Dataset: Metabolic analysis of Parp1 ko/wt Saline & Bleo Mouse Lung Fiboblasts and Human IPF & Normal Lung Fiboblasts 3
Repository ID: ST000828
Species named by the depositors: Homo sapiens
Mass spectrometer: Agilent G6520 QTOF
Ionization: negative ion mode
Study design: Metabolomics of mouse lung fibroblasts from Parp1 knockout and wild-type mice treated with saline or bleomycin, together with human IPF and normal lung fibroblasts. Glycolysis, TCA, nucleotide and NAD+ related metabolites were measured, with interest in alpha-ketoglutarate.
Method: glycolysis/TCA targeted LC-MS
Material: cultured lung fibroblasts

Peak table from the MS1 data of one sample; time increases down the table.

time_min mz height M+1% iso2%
3.39 818.564 2.1e3 - -
3.39 781.532 1.3e3 - -
3.39 307.193 1.2e3 - -
3.39 826.569 1.1e3 58 -
3.39 110.025 1.1e3 - -
3.39 784.527 9.1e2 - -
3.41 801.561 1.5e3 - -
3.41 781.522 1.3e3 58 -
3.41 474.357 8.6e2 - -
3.43 171.101 1.1e3 - -
3.44 759.518 3.3e3 - -
3.44 450.263 1.3e3 - -
3.44 305.020 1.0e3 - -
3.44 804.573 9.1e2 - -
3.44 660.475 7.8e2 - -
3.46 763.530 1.8e3 - -
3.46 731.496 1.5e3 52 -
3.46 353.202 1.1e3 - -
3.46 757.580 8.0e2 - -
3.48 741.500 1.3e3 - -
3.48 757.502 1.1e3 - -
3.49 735.514 3.2e3 - -
3.49 715.503 1.8e3 - -
3.49 183.005 1.1e3 - -
3.51 779.557 2.3e3 - -
3.51 309.174 1.5e3 - -
3.51 242.177 1.1e3 - -
3.53 765.538 1.6e3 - -
3.53 279.228 1.4e3 - -
3.53 250.144 1.0e3 - -
3.53 152.930 9.0e2 - -
3.54 705.474 1.2e3 62 -
3.54 349.206 8.4e2 - -
3.56 693.971 1.6e3 - -
3.56 741.483 1.4e3 - -
3.56 158.121 8.7e2 - -
3.58 691.455 2.9e3 43 -
3.58 780.026 1.3e3 - -
3.58 181.069 1.1e3 - -
3.59 327.184 1.8e3 - -
3.59 426.968 1.2e3 - -
3.59 703.531 8.5e2 - -
3.61 395.389 1.2e3 - -
3.61 269.245 7.6e2 - -
3.63 134.068 1.5e3 - -
3.63 176.989 1.3e3 - -
3.63 289.108 7.8e2 - -
3.63 116.071 7.7e2 - -
3.63 286.103 7.6e2 - -
3.64 817.517 9.8e2 - -
3.66 244.068 1.5e3 - -
3.66 391.357 1.3e3 - -
3.67 381.370 1.9e3 37 -
3.67 393.371 1.7e3 - -
3.67 240.066 9.0e2 - -
3.69 269.240 1.0e3 - -
3.69 256.059 7.9e2 - -
3.71 223.025 2.9e3 - -
3.71 242.217 9.3e2 - -
3.71 785.979 7.9e2 - -
3.71 176.088 7.6e2 - -
3.72 261.060 3.1e3 - -
3.72 151.058 2.8e3 - -
3.72 353.340 2.6e3 - -
3.72 183.009 1.9e3 - -
3.74 391.265 1.1e3 - -
3.74 574.457 9.9e2 - -
3.76 129.091 1.2e3 - -
3.76 297.046 9.4e2 - -
3.76 401.319 7.7e2 - -
3.77 390.267 2.7e3 - -
3.77 387.323 1.3e3 - -
3.77 240.059 1.1e3 - -
3.77 354.345 8.1e2 - -
3.79 278.053 2.0e3 - -
3.79 434.235 1.9e3 - -
3.79 389.258 1.1e3 - -
3.79 392.235 1.0e3 - -
3.79 761.552 9.8e2 - -
3.79 314.079 7.9e2 - -
3.79 432.221 7.7e2 - -
3.81 385.308 1.4e3 - -
3.81 235.180 1.2e3 - -
3.81 453.278 8.3e2 - -
3.81 305.243 8.1e2 - -
3.82 410.236 1.0e3 - -
3.82 347.009 9.6e2 - -
3.82 256.061 9.5e2 - -
3.82 293.179 9.4e2 - -
3.82 703.537 8.3e2 - -
3.84 237.116 1.0e3 - -
3.84 351.326 1.0e3 - -
3.84 779.574 9.1e2 - -
3.86 361.308 2.9e3 - -
3.86 181.070 2.1e3 - -
3.86 242.174 1.4e3 - -
3.87 362.236 3.3e3 - -
3.87 325.309 2.4e3 - -
3.87 275.167 2.3e3 - -
3.87 422.232 1.1e3 - -
